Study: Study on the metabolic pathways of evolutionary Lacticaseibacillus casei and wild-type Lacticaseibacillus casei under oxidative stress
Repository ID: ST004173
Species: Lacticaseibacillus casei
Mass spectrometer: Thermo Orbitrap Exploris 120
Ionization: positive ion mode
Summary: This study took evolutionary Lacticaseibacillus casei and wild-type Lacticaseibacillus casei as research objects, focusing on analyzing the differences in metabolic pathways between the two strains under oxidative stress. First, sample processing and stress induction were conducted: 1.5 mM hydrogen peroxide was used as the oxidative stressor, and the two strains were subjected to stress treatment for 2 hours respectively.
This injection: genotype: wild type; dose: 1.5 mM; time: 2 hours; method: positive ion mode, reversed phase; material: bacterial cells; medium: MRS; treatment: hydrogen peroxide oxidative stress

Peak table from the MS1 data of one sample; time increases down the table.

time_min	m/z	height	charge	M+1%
3.45	72.4895	4.1e6	-	-
3.45	492.3022	4.1e6	1	24
3.45	378.7162	3.0e6	2	56
3.45	329.1497	2.4e6	-	-
3.45	756.4257	2.3e6	1	37
3.45	386.7140	2.1e6	-	-
3.45	767.3698	5.3e6	2	73
3.45	482.2975	5.2e6	1	29
3.45	300.1556	3.9e6	-	-
3.45	520.2773	3.2e6	1	32
3.45	320.1242	3.2e6	-	-
3.45	274.1761	3.1e6	-	-
3.45	418.2645	2.6e6	-	-
3.46	571.3090	1.1e7	1	29
3.46	824.9025	9.1e6	2	87
3.46	252.1525	5.1e6	2	25
3.46	527.3188	4.9e6	1	23
3.46	304.1657	4.2e6	1	16
3.46	429.2708	2.5e6	-	-
3.46	503.2713	2.4e6	-	-
3.46	913.4428	2.0e6	-	-
3.46	696.8824	2.0e6	-	-
3.46	681.8069	2.0e6	2	50
3.46	513.3033	1.0e7	1	30
3.46	749.3708	4.3e6	2	75
3.46	553.7964	3.6e6	2	63
3.46	748.3622	2.1e6	2	92
3.47	245.1860	9.1e6	1	12
3.47	350.2070	3.5e6	-	-
3.47	453.2096	2.7e6	-	-
3.47	662.3297	2.1e6	-	-
3.47	360.1919	4.9e6	1	27
3.47	495.8023	2.7e6	2	37
3.47	366.2023	2.3e6	-	-
3.47	408.2494	2.1e6	-	-
3.47	535.7956	2.1e6	2	57
3.48	774.3947	1.2e7	2	82
3.48	525.2853	1.0e7	2	53
3.48	341.2170	6.8e6	1	24
3.48	468.2454	4.1e6	1	26
3.48	332.1951	3.2e6	2	39
3.48	169.0760	3.1e6	-	-
3.48	423.7262	2.8e6	2	46
3.48	284.1858	2.6e6	2	37
3.49	461.2867	1.0e7	-	-
3.49	636.2703	7.6e6	1	35
3.49	116.0706	6.4e6	-	-
3.49	723.3309	5.3e6	1	40
3.49	386.2748	5.2e6	1	19
3.49	537.8127	4.7e6	2	51
3.49	352.1866	3.7e6	1	22
3.49	369.7053	3.7e6	2	43
3.49	536.3278	3.6e6	1	27
3.49	504.2811	2.6e6	1	28
3.49	491.2868	2.2e6	-	-
3.49	457.2659	2.1e6	-	-
3.49	537.2308	2.0e6	-	-
3.50	470.2968	3.0e6	-	-
3.50	446.2594	2.4e6	-	-
3.50	397.2082	1.4e7	1	22
3.50	330.2387	1.2e7	1	16
3.50	322.1761	9.3e6	1	18
3.50	302.1500	7.1e6	1	20
3.50	442.2649	7.0e6	1	22
3.50	372.1766	6.9e6	1	18
3.50	484.3131	3.4e6	1	28
3.50	430.7110	2.8e6	2	59
3.50	399.1720	2.0e6	-	-
3.51	632.3139	1.4e7	1	29
3.51	860.4156	4.9e6	1	48
3.51	582.8224	4.0e6	2	60
3.51	676.3305	3.7e6	1	36
3.51	339.2027	3.7e6	2	38
3.51	336.1918	3.5e6	1	17
3.51	302.1825	2.5e6	-	-
3.51	425.2388	3.3e6	1	23
3.51	324.1974	2.8e6	-	-
3.51	764.4305	1.5e7	1	43
3.51	894.4684	1.1e7	2	105
3.51	359.2290	6.6e6	-	-
3.51	462.2908	3.5e6	1	20
3.52	635.3404	1.2e7	1	35
3.52	497.2358	3.8e6	1	29
3.52	382.7188	3.5e6	2	36
3.52	550.2510	2.8e6	1	28
3.52	360.2129	8.8e6	1	21
3.52	417.2133	5.1e6	1	20
3.52	553.2985	4.3e6	-	-
3.52	261.6573	4.3e6	2	32
3.52	342.2387	4.1e6	1	19
3.52	373.2446	4.1e6	1	20
3.52	380.1815	2.4e6	-	-
3.52	394.1975	2.3e6	-	-
3.53	638.8306	1.3e7	2	69
3.53	628.3665	6.7e6	1	35
3.53	633.8202	3.7e6	2	80
3.53	332.8716	3.1e6	3	55
3.53	330.1736	1.0e7	2	34
3.53	659.3403	9.1e6	1	42
3.53	346.2336	6.4e6	1	19
3.53	377.2289	3.1e6	2	39
3.53	209.1284	2.8e6	-	-
3.53	591.3148	2.3e6	3	102
3.53	368.1606	2.3e6	-	-
3.54	886.4705	1.2e7	2	116
3.54	698.3595	5.1e6	2	87
3.54	545.7984	2.7e6	2	56
3.54	407.2256	2.7e6	1	26
3.54	581.2569	2.2e6	1	31
3.54	491.2499	1.4e7	1	27
3.54	430.3009	7.9e6	1	20
3.54	279.1703	5.9e6	1	18
3.54	344.2544	4.6e6	-	-
3.54	485.2602	3.9e6	-	-
3.54	580.3537	2.7e6	1	37
3.54	362.2235	2.0e6	-	-
3.55	100.0756	1.4e7	-	-
3.55	219.1127	6.9e6	1	16
3.55	411.1970	2.3e6	2	66
3.55	472.2764	1.2e7	1	25
3.55	768.3888	1.2e7	2	80
3.55	592.7824	3.1e6	2	75
3.55	277.1545	2.9e6	-	-
3.55	160.0968	2.5e6	-	-
3.55	600.2302	2.1e6	1	35
3.56	374.2285	1.4e7	1	17
3.56	821.3864	3.0e6	1	51
3.56	279.1161	2.2e6	-	-
3.56	475.2395	2.1e6	-	-
3.56	486.2908	1.1e7	1	23
3.56	231.1702	8.5e6	1	13
3.56	469.2643	6.6e6	1	21
3.56	773.9154	5.7e6	2	61
3.56	541.2621	4.5e6	1	27
3.56	776.3462	3.4e6	1	44
3.56	393.2125	3.2e6	1	21
3.56	686.4001	2.6e6	1	43
3.56	675.3554	2.1e6	2	52
3.56	440.2503	2.0e6	-	-
3.57	686.8650	2.4e6	1	37
3.57	482.2973	3.2e6	-	-
3.57	786.3873	2.0e6	-	-
3.58	669.8488	1.4e7	2	51
3.58	657.2517	1.2e7	1	37
3.58	183.0916	7.5e6	1	14
3.58	419.2285	4.8e6	-	-
3.58	493.2296	2.4e6	1	30
3.58	773.3825	2.2e6	-	-
3.58	376.2228	2.2e6	-	-
3.58	625.2830	2.9e6	1	31
3.58	321.1267	2.8e6	2	27
3.58	624.3793	2.3e6	1	33
3.58	100.0756	1.4e7	-	-
3.59	474.3272	1.0e7	1	17
3.59	838.4458	8.5e6	1	49
3.59	88.0758	4.3e6	-	-
3.59	451.2514	4.1e6	1	28
3.59	463.1824	2.8e6	-	-
3.59	732.3928	1.4e7	1	41
3.59	366.6999	1.3e7	2	40
3.59	541.3113	7.1e6	-	-
3.59	480.2455	5.1e6	1	19
3.59	490.2661	4.4e6	-	-
3.59	338.2130	3.5e6	2	43
3.59	413.2383	2.6e6	2	59
3.59	636.3154	2.1e6	2	83
3.60	585.2880	5.1e6	1	25
3.60	340.1867	5.0e6	1	17
3.60	72.0418	3.4e6	-	-
3.60	301.1290	2.9e6	-	-
3.60	300.6252	2.6e6	-	-
3.60	302.1296	2.1e6	-	-
3.60	393.2243	5.5e6	-	-
3.60	70.1503	3.5e6	-	-
3.60	605.2935	2.8e6	1	27
3.60	558.3492	2.0e6	-	-
3.60	72.1537	2.0e6	-	-
3.61	530.3174	1.4e7	1	24
3.61	513.2903	1.1e7	-	-
3.61	738.4037	5.8e6	1	32
3.61	364.2231	4.9e6	1	20
3.61	483.7884	2.3e6	2	34
3.61	70.1506	6.7e6	-	-
3.61	572.2878	4.9e6	2	77
3.61	72.1540	4.1e6	-	-
3.61	343.1394	3.6e6	2	27
3.61	360.2133	3.0e6	-	-
3.61	344.1403	2.4e6	-	-
3.61	535.2727	2.3e6	-	-
3.61	342.6357	2.1e6	-	-
3.61	70.2621	2.1e6	-	-
3.61	425.2389	2.0e6	-	-
3.62	324.6936	3.9e6	2	31
3.62	669.3086	2.6e6	1	23
3.62	160.0967	9.2e6	1	9
3.62	483.2866	4.5e6	-	-
3.62	114.0913	2.9e6	-	-
3.62	443.7643	2.6e6	2	53
3.63	435.2508	9.2e6	2	36
3.63	132.1019	5.3e6	-	-
3.63	886.5219	2.0e6	1	39
3.63	518.3532	1.1e7	1	25
3.63	357.2144	7.1e6	2	43
3.63	495.2777	4.9e6	-	-
3.63	629.3145	4.0e6	-	-
3.63	603.3137	3.8e6	1	50
3.63	174.1124	3.5e6	-	-
3.63	568.7654	3.2e6	2	49
3.63	366.2021	3.0e6	-	-
3.63	617.3315	2.2e6	-	-
3.63	112.0179	2.1e6	-	-
3.63	562.2869	2.0e6	-	-
3.64	885.4632	3.4e6	2	102
3.64	324.1427	3.4e6	-	-
3.64	524.3441	3.1e6	1	32
3.64	75.0422	2.8e6	-	-
3.64	70.7132	2.8e6	-	-
3.64	620.2929	2.0e6	1	40
3.64	323.1421	3.8e6	2	29
3.64	77.0457	2.7e6	-	-
3.64	322.6384	2.1e6	-	-
3.64	557.3166	1.4e7	1	32
3.64	355.2199	1.2e7	2	32
3.64	75.0425	4.7e6	-	-
3.64	413.2758	2.8e6	-	-
3.64	330.1735	2.8e6	2	27
3.64	350.2073	2.5e6	-	-
3.64	415.7104	2.4e6	2	46
3.64	364.6489	2.2e6	-	-
3.64	232.1177	2.2e6	-	-
3.65	76.9343	1.1e7	-	-
3.65	621.3347	1.1e7	2	61
3.65	336.1917	9.0e6	1	22
3.65	349.1844	5.6e6	2	33
3.65	465.7774	5.5e6	2	44
3.65	659.3403	5.2e6	1	31
3.65	357.6978	4.6e6	2	35
3.65	365.1526	2.9e6	2	42
3.65	579.2989	2.7e6	1	25
3.65	72.4893	2.6e6	-	-
3.65	602.3748	2.1e6	-	-
3.65	357.1668	1.9e6	-	-
3.65	752.9220	1.1e7	2	79
3.65	618.2595	3.6e6	1	40
3.65	930.5477	2.7e6	1	46
3.65	553.2805	2.4e6	2	79
3.65	366.1534	2.3e6	-	-
3.66	496.3037	6.4e6	2	76
3.66	394.1972	5.9e6	1	25
3.66	70.5983	4.2e6	-	-
3.66	72.6018	3.7e6	-	-
3.66	974.5740	3.4e6	1	38
3.66	329.1870	6.4e6	2	33
3.66	451.7344	5.7e6	2	45
3.66	453.3437	3.8e6	1	25
3.66	902.4625	3.8e6	1	56
3.66	877.4643	3.8e6	2	101
3.66	673.3415	3.5e6	1	30
3.66	81.8258	3.3e6	-	-
3.66	344.6517	2.5e6	-	-
3.67	337.7003	4.4e6	-	-
3.67	601.3139	2.6e6	1	20
3.67	346.1558	2.5e6	-	-
3.67	335.2225	2.2e6	2	37
3.67	487.7905	1.1e7	2	44
3.67	562.3794	9.9e6	1	23
3.67	371.1974	6.5e6	2	41
3.67	539.3033	4.2e6	-	-
3.67	227.1752	3.0e6	-	-
3.67	388.1667	2.7e6	2	49
3.67	79.9343	2.5e6	-	-
3.67	81.9376	2.2e6	-	-
3.67	416.2853	2.1e6	-	-
3.68	100.0756	1.4e7	-	-
3.68	764.4646	1.3e7	1	38
3.68	741.3882	1.3e7	1	36
3.68	382.7355	7.4e6	2	28
3.68	81.8262	6.5e6	-	-
3.68	391.2488	5.5e6	2	47
3.68	460.7342	4.0e6	2	71
3.68	387.1658	3.8e6	2	30
3.68	380.2152	3.6e6	-	-
3.68	433.2445	3.3e6	1	35
3.68	520.7949	3.1e6	1	32
3.68	386.6622	2.7e6	1	42
3.68	420.2459	2.0e6	2	47
3.68	601.3430	1.5e7	1	33
3.68	518.3186	1.1e7	2	60
3.68	77.3814	3.2e6	-	-
3.68	623.3252	2.5e6	1	35
3.68	646.4012	2.4e6	-	-
3.69	174.1124	8.3e6	-	-
3.69	439.2914	3.5e6	-	-
3.69	715.3876	2.8e6	1	36
3.69	376.2231	1.0e7	-	-
3.69	689.4347	3.7e6	-	-
3.69	441.3072	3.1e6	1	24
3.69	376.6883	2.6e6	-	-
3.70	505.3021	1.4e7	1	29
3.70	751.3664	1.3e7	1	46
3.70	77.3823	1.0e7	-	-
3.70	359.7134	9.2e6	-	-
3.70	442.2592	4.3e6	2	47
3.70	77.4938	3.2e6	-	-
3.70	535.3038	3.1e6	2	51
3.70	631.8193	3.0e6	2	72
3.70	75.4904	3.0e6	-	-
3.70	368.1692	3.0e6	-	-
3.70	367.1683	2.1e6	-	-
3.70	366.6647	2.1e6	-	-
3.70	404.7487	1.0e7	2	33
3.70	351.2000	9.4e6	2	24
3.70	808.4921	8.9e6	1	43
3.70	785.4142	8.6e6	1	43
3.70	362.7379	8.5e6	2	43
3.70	86.7181	4.3e6	-	-
3.70	489.7844	3.5e6	-	-
3.70	385.2672	3.4e6	2	24
3.70	550.2626	2.4e6	2	45
3.70	342.2025	2.4e6	-	-
3.70	717.3671	2.0e6	-	-
3.70	371.2508	2.0e6	2	55
3.71	413.2620	1.3e7	2	29
3.71	393.2108	1.2e7	2	26
3.71	401.7240	1.1e7	2	50
3.71	606.4061	8.5e6	1	39
3.71	376.1868	6.9e6	-	-
3.71	316.1293	5.0e6	1	21
3.71	583.3298	4.7e6	1	20
3.71	358.2699	4.3e6	1	23
3.71	542.8080	4.0e6	1	36
3.71	409.1788	3.2e6	-	-
3.71	374.1707	3.0e6	-	-
3.71	427.2773	2.7e6	-	-
3.71	408.6754	2.6e6	-	-
3.71	534.2951	2.5e6	2	65
3.71	410.1795	2.5e6	-	-
3.71	639.2412	2.1e6	-	-
3.71	383.2463	4.8e6	2	40
3.71	690.4311	2.3e6	1	39
3.71	318.1817	2.0e6	-	-
3.71	687.3330	1.1e7	2	63
3.71	82.2740	5.2e6	-	-
3.71	323.1883	3.2e6	-	-
3.71	472.7855	2.7e6	-	-
3.71	460.3118	2.6e6	-	-
3.72	384.7513	1.2e7	2	50
3.72	745.4197	1.0e7	1	47
3.72	381.7267	1.0e7	-	-
3.72	464.2724	6.9e6	2	58
3.72	568.2985	3.4e6	-	-
3.72	314.1786	3.1e6	-	-
3.72	573.2771	2.5e6	2	61
3.72	555.3346	2.4e6	-	-
3.72	370.1764	2.3e6	-	-
3.72	667.3510	2.2e6	-	-
3.72	501.2572	2.1e6	-	-
3.72	373.2136	7.6e6	2	46
3.72	852.5179	7.0e6	1	34
3.72	556.3082	4.2e6	2	67
3.72	407.2803	4.1e6	-	-
3.72	814.4568	3.2e6	1	35
3.72	572.2749	2.7e6	2	49
3.73	423.7372	1.3e7	2	42
3.73	426.7618	1.1e7	2	34
3.73	407.7314	8.8e6	2	46
3.73	415.2236	7.5e6	2	60
3.73	564.8210	6.1e6	2	57
3.73	829.4408	5.5e6	1	44
3.73	204.1230	3.9e6	-	-
3.73	431.1919	3.2e6	-	-
3.73	91.6099	2.2e6	-	-
3.73	430.6888	2.2e6	-	-
3.73	576.8447	1.3e7	-	-
3.73	585.3596	1.0e7	-	-
3.73	627.3517	1.0e7	1	32
3.73	586.8342	7.5e6	2	49
3.73	245.1858	5.0e6	-	-
3.73	579.3298	4.0e6	2	62
3.73	495.2998	2.1e6	-	-
3.74	486.2853	1.2e7	2	47
3.74	345.2013	1.1e7	2	45
3.74	578.3211	5.7e6	2	58
3.74	692.3500	3.4e6	1	40
3.74	318.6734	3.0e6	-	-
3.74	593.7853	2.8e6	2	116
3.74	571.7725	2.5e6	-	-
3.74	595.2898	2.4e6	2	61
3.74	129.0910	2.3e6	-	-
3.74	650.4325	6.9e6	1	33
3.74	353.7143	3.8e6	-	-
3.74	585.8605	3.3e6	-	-
3.74	623.8569	2.3e6	-	-
3.75	457.2885	1.5e7	2	46
3.75	406.7642	1.2e7	2	29
3.75	445.7500	1.0e7	2	48
3.75	689.3956	1.0e7	1	36
3.75	403.7395	9.7e6	-	-
3.75	448.7755	8.1e6	2	46
3.75	789.4459	5.9e6	1	49
